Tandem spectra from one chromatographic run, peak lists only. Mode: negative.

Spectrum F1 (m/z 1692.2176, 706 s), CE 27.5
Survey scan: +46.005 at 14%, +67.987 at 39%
305.249 (999), 283.264 (634), 329.249 (584), 796.584 (209), 306.252 (175), 797.596 (172), 821.595 (168), 820.585 (157), 508.339 (154), 285.259 (142), 330.252 (136), 284.268 (132), 168.044 (56), 1537.510 (49), 438.093 (43), 509.349 (42), 817.426 (41), 333.488 (35), 533.982 (35), 302.443 (29), 313.462 (29), 155.960 (24)

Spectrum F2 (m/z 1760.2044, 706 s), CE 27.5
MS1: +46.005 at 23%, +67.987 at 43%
305.248 (999), 445.179 (847), 1564.643 (798), 283.265 (797), 1302.989 (774), 575.118 (771), 688.842 (736), 707.714 (712), 635.032 (685), 398.500 (575), 352.495 (532), 207.500 (519)

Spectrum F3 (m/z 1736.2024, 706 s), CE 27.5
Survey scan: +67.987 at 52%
796.598 (999), 305.248 (897), 283.265 (703), 479.824 (574), 228.888 (517), 216.248 (506), 175.759 (450), 150.589 (372)

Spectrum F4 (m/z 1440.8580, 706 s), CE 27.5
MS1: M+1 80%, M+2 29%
1440.853 (999), 306.082 (831), 1124.157 (397), 224.104 (327), 1067.884 (322), 135.143 (316)

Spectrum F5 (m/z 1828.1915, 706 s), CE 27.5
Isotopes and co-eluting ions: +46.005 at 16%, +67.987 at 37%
1607.419 (999), 1809.646 (964), 1162.646 (942), 1255.514 (935), 1805.938 (913), 847.627 (834), 718.808 (768), 357.694 (734), 311.264 (728), 222.607 (710), 347.427 (699), 281.002 (653), 295.799 (631), 273.197 (595), 214.723 (578)

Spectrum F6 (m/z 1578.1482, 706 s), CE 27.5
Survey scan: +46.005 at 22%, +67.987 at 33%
279.233 (999), 283.264 (357), 742.540 (239), 995.847 (161), 883.880 (150), 765.144 (141), 826.795 (138), 473.069 (135), 582.646 (130), 587.696 (130), 165.110 (82), 127.567 (75), 126.086 (71)

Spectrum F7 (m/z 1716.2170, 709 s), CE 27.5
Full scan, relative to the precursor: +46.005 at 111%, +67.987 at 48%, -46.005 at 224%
329.249 (999), 820.593 (476), 283.265 (399), 1434.439 (253), 1370.257 (247), 1068.903 (231), 1141.115 (215), 578.482 (206), 630.621 (199), 285.259 (188), 159.574 (148), 132.469 (132), 137.867 (104)

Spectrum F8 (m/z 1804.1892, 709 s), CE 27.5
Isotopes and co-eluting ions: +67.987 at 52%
1135.216 (999), 859.698 (797), 706.877 (759), 693.133 (739), 634.758 (730), 528.766 (728), 544.489 (686), 249.054 (522), 215.031 (501), 193.734 (475), 208.851 (467), 157.466 (393)

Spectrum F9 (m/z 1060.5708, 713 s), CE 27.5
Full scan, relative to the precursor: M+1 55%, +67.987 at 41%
112.987 (999), 91.978 (339), 91.971 (117), 260.798 (60), 183.098 (55)

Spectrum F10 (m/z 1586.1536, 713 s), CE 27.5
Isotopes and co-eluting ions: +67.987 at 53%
327.234 (999), 283.244 (490), 464.316 (434), 1194.368 (343), 476.579 (315), 517.007 (315), 700.710 (303), 454.296 (303), 634.943 (275), 448.573 (248), 216.440 (212), 119.336 (190), 128.890 (163)

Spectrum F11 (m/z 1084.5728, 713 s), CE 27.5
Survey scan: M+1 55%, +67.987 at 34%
112.987 (999), 91.974 (516), 803.764 (147), 180.974 (146), 796.960 (131)

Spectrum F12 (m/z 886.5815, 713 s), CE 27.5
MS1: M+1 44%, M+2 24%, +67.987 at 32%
112.987 (999), 91.977 (410), 280.064 (401), 91.973 (366), 803.573 (325), 178.205 (324), 173.894 (318), 120.141 (292)

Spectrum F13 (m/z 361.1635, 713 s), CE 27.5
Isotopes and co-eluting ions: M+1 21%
236.106 (999), 221.156 (552), 293.177 (304), 91.974 (139), 78.009 (75), 215.163 (75), 116.129 (74), 71.014 (71), 105.917 (67), 130.043 (61)

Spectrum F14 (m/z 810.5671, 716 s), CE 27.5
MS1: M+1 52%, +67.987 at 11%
303.233 (999), 91.974 (123), 279.234 (120), 524.336 (92), 259.242 (82), 810.565 (72), 91.979 (59), 283.265 (56), 405.280 (50), 297.098 (40), 205.198 (38), 200.794 (37), 272.942 (36), 110.111 (31), 121.864 (30), 71.945 (27)

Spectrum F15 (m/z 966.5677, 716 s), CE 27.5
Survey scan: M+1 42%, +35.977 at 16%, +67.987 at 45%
112.987 (999), 91.974 (968), 698.309 (226), 91.980 (222), 234.153 (215), 788.766 (208), 196.772 (208)

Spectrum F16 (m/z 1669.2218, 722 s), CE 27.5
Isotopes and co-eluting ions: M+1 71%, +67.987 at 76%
305.249 (999), 283.264 (475), 306.253 (305), 796.587 (288), 1555.262 (212), 989.703 (188), 791.631 (175), 618.560 (173), 618.208 (165), 430.051 (149), 507.973 (148), 262.683 (147), 212.102 (137), 126.883 (102), 181.621 (93), 154.330 (91), 125.209 (90), 119.608 (82), 127.342 (79)

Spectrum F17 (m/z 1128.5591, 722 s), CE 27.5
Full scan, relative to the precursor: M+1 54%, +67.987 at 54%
112.987 (999), 91.978 (221), 180.974 (161), 248.960 (88), 1103.003 (83), 337.740 (82), 707.781 (82), 870.220 (78), 550.236 (75), 431.105 (73), 241.261 (70)

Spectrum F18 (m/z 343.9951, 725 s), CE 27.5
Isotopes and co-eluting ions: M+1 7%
300.005 (999), 91.974 (794), 288.060 (500), 219.180 (490), 149.912 (443), 92.969 (440), 109.923 (439), 222.065 (438), 61.014 (413), 59.996 (360)

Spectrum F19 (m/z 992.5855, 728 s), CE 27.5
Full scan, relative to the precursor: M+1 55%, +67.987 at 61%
112.987 (999), 91.973 (100), 91.979 (75), 268.125 (39), 281.234 (37), 72.079 (36), 91.956 (36), 521.947 (35), 137.820 (35), 183.033 (33), 85.093 (31)

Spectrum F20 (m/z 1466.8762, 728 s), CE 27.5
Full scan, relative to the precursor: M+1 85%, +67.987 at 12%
306.084 (999), 1466.860 (743), 635.012 (388), 267.266 (384), 1438.607 (380), 165.930 (368), 158.047 (365), 604.209 (340)

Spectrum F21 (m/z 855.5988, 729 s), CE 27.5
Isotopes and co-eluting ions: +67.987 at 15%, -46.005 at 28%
303.233 (999), 304.237 (740), 283.264 (740), 91.977 (723), 284.268 (356), 810.971 (263), 91.972 (258), 168.045 (244), 603.941 (240), 207.210 (233), 499.499 (231), 96.981 (208), 152.016 (203)

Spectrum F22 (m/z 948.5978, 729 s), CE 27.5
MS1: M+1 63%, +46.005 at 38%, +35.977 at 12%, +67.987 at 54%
112.987 (999), 91.975 (911), 446.339 (209), 71.877 (158)

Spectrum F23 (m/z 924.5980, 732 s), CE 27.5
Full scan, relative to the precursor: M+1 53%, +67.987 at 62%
112.987 (999), 91.973 (93), 91.979 (78), 623.752 (43), 793.677 (42), 648.019 (41), 897.109 (39), 823.081 (39), 164.877 (37), 346.424 (36), 158.045 (35), 649.042 (34), 144.942 (33), 115.926 (30)

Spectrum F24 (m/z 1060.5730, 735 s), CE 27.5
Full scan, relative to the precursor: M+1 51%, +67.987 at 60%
112.987 (999), 91.974 (341), 476.851 (115), 474.797 (109), 463.793 (96), 334.116 (95), 204.195 (94), 396.388 (91), 147.833 (80), 103.920 (77)

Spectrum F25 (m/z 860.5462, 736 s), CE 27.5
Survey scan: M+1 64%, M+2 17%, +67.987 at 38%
329.250 (999), 91.978 (766), 283.265 (680), 91.972 (630), 235.945 (459), 71.021 (355), 677.435 (354), 473.784 (348), 165.093 (333)

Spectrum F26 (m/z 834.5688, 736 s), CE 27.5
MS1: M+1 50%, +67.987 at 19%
329.249 (999), 91.974 (556), 285.259 (336), 327.231 (244), 451.250 (162), 343.278 (145), 131.167 (143), 133.077 (143), 95.915 (138)

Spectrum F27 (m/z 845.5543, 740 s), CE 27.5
279.233 (999), 280.237 (607), 297.280 (299), 298.284 (203), 785.594 (95), 168.043 (73), 327.233 (51), 91.973 (47), 523.362 (44), 328.236 (30), 293.250 (29), 294.252 (26), 522.357 (21), 224.071 (21)

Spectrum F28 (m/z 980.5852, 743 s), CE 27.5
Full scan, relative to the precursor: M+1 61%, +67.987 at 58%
112.987 (999), 91.977 (328), 245.087 (84), 111.116 (78), 433.758 (71), 492.856 (68), 291.802 (66), 226.216 (63)

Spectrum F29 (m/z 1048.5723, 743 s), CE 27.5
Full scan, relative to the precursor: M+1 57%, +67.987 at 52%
112.987 (999), 91.976 (697), 854.861 (160), 248.104 (157), 952.181 (153), 156.085 (140)

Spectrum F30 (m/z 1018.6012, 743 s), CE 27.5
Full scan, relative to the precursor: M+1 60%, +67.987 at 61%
112.987 (999), 91.975 (203), 732.417 (139), 359.910 (125), 251.159 (122)

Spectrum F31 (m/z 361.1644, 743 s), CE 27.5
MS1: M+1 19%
236.106 (999), 221.155 (668), 91.977 (350), 293.176 (316), 220.148 (100), 237.843 (90), 183.014 (82), 88.989 (78), 94.029 (72), 100.023 (69)

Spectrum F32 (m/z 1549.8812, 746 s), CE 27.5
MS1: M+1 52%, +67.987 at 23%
1481.896 (999), 306.083 (650), 328.067 (268), 1480.900 (267), 1174.811 (261), 303.234 (212), 970.723 (119), 158.047 (96), 262.093 (85), 381.616 (74), 342.089 (72), 329.071 (70), 307.089 (60), 316.286 (60), 342.128 (59), 488.351 (57), 397.071 (57), 143.036 (52), 264.400 (50), 179.058 (48), 164.662 (44), 184.298 (43)

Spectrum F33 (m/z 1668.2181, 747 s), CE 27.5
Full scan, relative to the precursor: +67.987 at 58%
305.249 (999), 283.265 (485), 796.584 (248), 947.826 (177), 759.381 (165), 749.880 (148), 416.445 (140), 345.581 (122), 324.419 (115), 162.363 (110), 243.482 (101), 121.381 (86)

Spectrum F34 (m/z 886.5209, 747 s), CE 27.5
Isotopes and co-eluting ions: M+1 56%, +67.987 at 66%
303.234 (999), 91.974 (410), 554.215 (156), 750.549 (128), 464.318 (112), 370.349 (90)

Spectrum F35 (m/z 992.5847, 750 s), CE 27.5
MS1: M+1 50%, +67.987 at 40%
112.987 (999), 91.977 (263), 91.971 (85), 595.694 (46), 354.015 (46), 485.446 (45), 252.312 (43), 325.777 (42), 256.027 (40), 356.950 (38), 100.000 (36)

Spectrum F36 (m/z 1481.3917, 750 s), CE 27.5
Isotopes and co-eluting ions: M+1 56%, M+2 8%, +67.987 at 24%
306.083 (999), 158.047 (218), 1173.802 (179), 262.093 (100), 116.037 (93), 970.722 (93), 1174.802 (86), 218.068 (77), 113.026 (74), 154.052 (70), 646.615 (68), 119.036 (58), 143.036 (57), 307.087 (54), 186.042 (51), 202.073 (43), 161.046 (42), 142.052 (42), 179.057 (38), 971.724 (38), 808.667 (31), 304.104 (30)

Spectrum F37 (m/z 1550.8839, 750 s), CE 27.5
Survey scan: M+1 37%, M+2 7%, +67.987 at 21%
1482.879 (999), 306.084 (630), 303.234 (303), 1175.790 (270), 1481.891 (253), 328.064 (200), 1534.218 (172), 307.089 (163), 620.524 (152), 630.279 (147), 431.647 (144), 227.666 (126), 144.214 (102), 149.204 (92), 146.164 (87), 130.199 (76), 130.064 (76), 124.659 (67)

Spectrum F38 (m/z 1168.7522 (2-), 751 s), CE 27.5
305.249 (999), 1318.450 (815), 703.758 (704), 1010.649 (693), 679.046 (663), 541.414 (632), 618.383 (621), 438.624 (547), 321.940 (506), 249.390 (499), 237.693 (480), 176.668 (390)

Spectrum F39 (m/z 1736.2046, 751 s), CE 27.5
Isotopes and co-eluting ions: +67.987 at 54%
305.248 (999), 365.258 (906), 344.270 (861)

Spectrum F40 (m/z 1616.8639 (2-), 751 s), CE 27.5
1480.900 (999), 306.084 (211), 328.063 (175), 1173.786 (172), 1170.499 (164), 805.028 (161), 1431.312 (161), 1144.824 (153), 818.576 (139), 548.378 (117)

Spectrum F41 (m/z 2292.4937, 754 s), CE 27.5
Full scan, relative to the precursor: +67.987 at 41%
1480.897 (999), 306.083 (526), 1481.891 (385), 1618.446 (208), 1173.806 (195), 712.519 (184), 1281.337 (175), 1854.975 (175), 2139.412 (171), 1500.817 (161), 1444.483 (151), 359.291 (127), 350.192 (115), 290.470 (108), 162.149 (105), 221.065 (103), 198.795 (87), 179.055 (87)

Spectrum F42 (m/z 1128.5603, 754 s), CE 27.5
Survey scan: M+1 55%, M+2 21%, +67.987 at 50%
112.987 (999), 91.977 (330), 180.974 (194), 801.424 (114), 471.749 (101), 257.001 (97), 408.250 (95), 442.969 (91), 263.331 (91), 231.930 (83)

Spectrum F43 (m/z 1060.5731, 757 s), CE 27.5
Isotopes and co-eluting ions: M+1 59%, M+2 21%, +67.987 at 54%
112.987 (999), 91.973 (102), 91.979 (90), 180.975 (56), 436.144 (50), 458.821 (46)

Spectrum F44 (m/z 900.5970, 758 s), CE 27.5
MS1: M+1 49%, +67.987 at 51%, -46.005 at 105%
112.987 (999), 91.976 (379), 89.025 (141), 154.188 (118), 230.226 (107), 153.818 (97)

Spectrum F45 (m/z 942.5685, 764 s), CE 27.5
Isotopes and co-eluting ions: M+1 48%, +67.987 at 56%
112.987 (999), 91.976 (312), 399.816 (96), 162.127 (92), 614.883 (86), 166.088 (82), 72.992 (79)

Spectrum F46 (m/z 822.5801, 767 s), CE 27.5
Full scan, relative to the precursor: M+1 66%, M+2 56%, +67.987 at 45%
281.249 (999), 283.265 (402), 91.976 (159), 772.586 (102), 309.281 (75), 303.233 (63)

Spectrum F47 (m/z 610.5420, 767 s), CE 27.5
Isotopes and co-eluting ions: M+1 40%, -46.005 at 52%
91.976 (999), 587.005 (601), 429.814 (574), 583.376 (528), 339.976 (493), 222.110 (444), 262.963 (434)

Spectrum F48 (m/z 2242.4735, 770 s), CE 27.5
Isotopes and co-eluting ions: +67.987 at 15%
1454.882 (999), 1455.878 (423), 306.085 (418), 1147.791 (157), 909.217 (120), 292.908 (105), 289.312 (101), 303.298 (98), 221.292 (97), 221.332 (92)

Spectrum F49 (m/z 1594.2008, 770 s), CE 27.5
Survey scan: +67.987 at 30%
281.249 (999), 283.264 (774), 255.233 (632), 772.590 (319), 746.580 (289), 282.252 (236), 284.268 (168), 1007.340 (154), 841.922 (138), 237.890 (118), 459.846 (114), 249.738 (109), 329.898 (103), 256.237 (99), 222.379 (98), 231.805 (94), 229.705 (93), 192.622 (79), 142.294 (72), 113.117 (68)

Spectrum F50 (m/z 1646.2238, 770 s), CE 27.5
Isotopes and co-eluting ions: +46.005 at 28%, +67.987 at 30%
281.249 (999), 283.264 (344), 796.641 (324), 309.280 (263), 772.582 (192), 797.650 (190), 798.618 (155), 795.644 (130), 1113.478 (124), 1247.128 (117), 696.673 (115), 168.044 (93), 438.388 (92), 282.253 (87), 237.517 (79), 163.946 (64), 180.366 (55), 170.887 (54), 146.640 (52), 118.647 (46)

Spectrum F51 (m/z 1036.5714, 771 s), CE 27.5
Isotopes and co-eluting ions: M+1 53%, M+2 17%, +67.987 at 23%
112.987 (999), 91.977 (628), 180.975 (100), 119.882 (97), 77.938 (97), 126.120 (94), 78.033 (87), 83.117 (86)

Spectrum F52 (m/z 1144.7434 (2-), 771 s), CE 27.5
938.895 (999), 642.442 (994), 351.249 (781), 209.534 (601)

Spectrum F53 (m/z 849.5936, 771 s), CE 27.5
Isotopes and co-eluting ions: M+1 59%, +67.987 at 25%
61.988 (999), 91.978 (247), 281.248 (90), 688.897 (90), 282.252 (90), 662.097 (85), 386.461 (82), 632.082 (81), 141.915 (77), 349.193 (75)

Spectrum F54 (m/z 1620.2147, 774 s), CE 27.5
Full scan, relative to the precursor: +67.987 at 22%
281.249 (999), 772.587 (386), 283.264 (310), 508.341 (58)

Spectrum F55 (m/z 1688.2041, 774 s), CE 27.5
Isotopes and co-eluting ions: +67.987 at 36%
281.248 (999), 283.265 (357), 773.589 (344), 772.593 (232), 1249.218 (182), 282.252 (179), 1345.283 (177), 1114.033 (155), 672.033 (131), 334.654 (112), 208.803 (100), 193.618 (100), 134.386 (86), 133.326 (74), 118.155 (63)

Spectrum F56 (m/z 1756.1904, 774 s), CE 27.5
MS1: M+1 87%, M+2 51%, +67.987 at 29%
827.022 (999), 281.249 (885), 546.489 (874), 844.296 (786), 335.073 (615), 328.255 (609), 197.130 (608), 257.185 (590), 208.031 (538), 194.042 (516), 145.890 (408)

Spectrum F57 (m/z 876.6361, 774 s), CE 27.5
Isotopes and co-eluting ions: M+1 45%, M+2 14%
89.025 (999), 91.977 (389), 281.249 (204), 475.660 (107), 598.100 (105), 584.586 (99), 68.009 (88), 65.977 (77)

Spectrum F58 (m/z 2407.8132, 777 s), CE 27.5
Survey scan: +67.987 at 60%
281.249 (999), 772.587 (446), 283.265 (328), 773.589 (65), 282.253 (61), 508.341 (61), 281.218 (38), 1072.698 (33), 1045.553 (29), 847.859 (29), 725.984 (27), 676.042 (24), 224.071 (23), 660.402 (23), 394.926 (22), 305.781 (22)

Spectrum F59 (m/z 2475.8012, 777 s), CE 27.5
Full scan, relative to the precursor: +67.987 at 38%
281.249 (999), 283.264 (489), 772.583 (472), 1144.036 (316), 1574.907 (311), 541.069 (266), 391.552 (256), 469.111 (243), 207.984 (203), 275.633 (202)

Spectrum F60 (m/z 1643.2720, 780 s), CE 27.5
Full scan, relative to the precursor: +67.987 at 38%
795.640 (999), 796.644 (776), 281.249 (152), 168.044 (137), 283.264 (59), 772.584 (52), 1289.119 (27), 1183.585 (26), 282.251 (25), 495.200 (24), 754.279 (24), 305.248 (22), 507.786 (20)

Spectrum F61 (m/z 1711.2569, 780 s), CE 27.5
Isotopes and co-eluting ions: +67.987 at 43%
795.640 (999), 796.641 (396), 619.484 (155), 361.331 (140), 384.042 (136), 303.698 (130), 318.473 (128), 300.079 (127), 168.044 (118), 207.354 (110), 200.475 (107), 162.565 (101), 153.954 (100), 230.497 (97), 152.638 (84), 126.018 (70), 126.763 (69), 127.231 (68)

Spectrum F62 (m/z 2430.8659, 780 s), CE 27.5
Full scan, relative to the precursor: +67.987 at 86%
795.640 (999), 281.249 (175), 796.645 (122), 772.581 (106), 168.044 (79), 2140.335 (73), 352.214 (50), 188.189 (50), 324.066 (47)

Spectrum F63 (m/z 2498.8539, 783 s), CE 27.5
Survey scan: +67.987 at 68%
795.642 (999), 650.546 (371), 674.870 (300), 496.653 (296), 310.766 (271), 192.131 (224), 265.030 (220), 192.705 (191), 177.009 (183)

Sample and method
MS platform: Thermo Q Exactive Orbitrap
This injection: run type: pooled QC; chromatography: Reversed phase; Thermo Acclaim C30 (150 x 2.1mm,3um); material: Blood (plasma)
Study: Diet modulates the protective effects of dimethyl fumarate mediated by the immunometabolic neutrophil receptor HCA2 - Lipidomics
